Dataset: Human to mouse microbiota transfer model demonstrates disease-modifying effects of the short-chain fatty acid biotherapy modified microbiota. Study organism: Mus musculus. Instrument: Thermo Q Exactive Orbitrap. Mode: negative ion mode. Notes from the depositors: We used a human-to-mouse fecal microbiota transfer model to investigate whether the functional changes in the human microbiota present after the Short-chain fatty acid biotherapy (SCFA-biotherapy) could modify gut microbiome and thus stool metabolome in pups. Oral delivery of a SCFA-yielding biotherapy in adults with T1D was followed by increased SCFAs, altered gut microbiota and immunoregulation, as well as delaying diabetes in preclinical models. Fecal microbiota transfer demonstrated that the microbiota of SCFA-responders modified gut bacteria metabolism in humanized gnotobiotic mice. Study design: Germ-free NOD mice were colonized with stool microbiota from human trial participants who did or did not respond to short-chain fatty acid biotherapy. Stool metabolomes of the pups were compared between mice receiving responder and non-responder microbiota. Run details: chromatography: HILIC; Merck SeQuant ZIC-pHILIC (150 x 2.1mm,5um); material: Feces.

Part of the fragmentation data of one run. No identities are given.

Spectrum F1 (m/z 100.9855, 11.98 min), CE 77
56.9954  100.0, 60.9927  70.7

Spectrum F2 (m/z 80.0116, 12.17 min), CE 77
63.9619  100.0

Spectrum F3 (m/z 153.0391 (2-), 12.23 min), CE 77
79.9572  100.0, 80.9650  17.1, 93.0457  8.6, 95.9522  19.0, 96.9600  37.8, 110.0248  6.2, 124.0403  31.2, 137.0354  5.0, 141.9577  6.5, 153.0393  5.5

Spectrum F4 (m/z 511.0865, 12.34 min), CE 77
78.9588  100.0, 96.9695  32.6, 128.0352  7.0

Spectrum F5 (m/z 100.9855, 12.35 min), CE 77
56.9954  100.0, 60.9927  70.0

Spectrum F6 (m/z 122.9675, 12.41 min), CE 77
56.9954  53.4, 59.9849  100.0, 79.9572  8.7, 94.9807  2.4, 109.0167  3.1, 122.9675  4.8

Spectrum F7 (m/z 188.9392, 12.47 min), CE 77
56.9954  69.3, 59.9849  100.0, 79.9572  2.9, 88.0402  2.2, 102.0560  3.8, 114.9648  5.1, 118.0507  2.1, 146.0458  2.3, 188.9392  33.8

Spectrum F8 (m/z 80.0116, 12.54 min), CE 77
51.4660  51.7, 53.8788  52.0, 63.9621  100.0, 67.3990  52.4, 71.7372  57.4, 72.3448  48.5

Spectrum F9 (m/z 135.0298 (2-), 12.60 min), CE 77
59.0135  5.4, 71.0135  6.1, 72.9928  16.2, 75.0085  100.0, 80.0378  5.8, 81.0456  8.4, 87.0086  6.5, 107.0487  3.1, 117.0193  7.4, 135.0298  53.3

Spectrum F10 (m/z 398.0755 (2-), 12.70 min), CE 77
71.0136  26.1, 85.0293  19.4, 99.0087  16.7, 117.0345  23.5, 128.0353  18.3, 134.0374  35.4, 154.0618  16.9, 269.0452  100.0, 270.0491  19.8, 293.1118  17.0

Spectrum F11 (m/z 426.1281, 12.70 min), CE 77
66.0094  14.1, 106.0284  17.6, 107.0366  6.4, 133.0154  19.7, 150.0420  56.0, 176.0576  25.7, 190.0366  6.8, 204.0525  100.0, 205.0557  9.6, 206.0686  6.5

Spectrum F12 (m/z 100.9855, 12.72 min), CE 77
56.9954  100.0, 60.9927  69.9
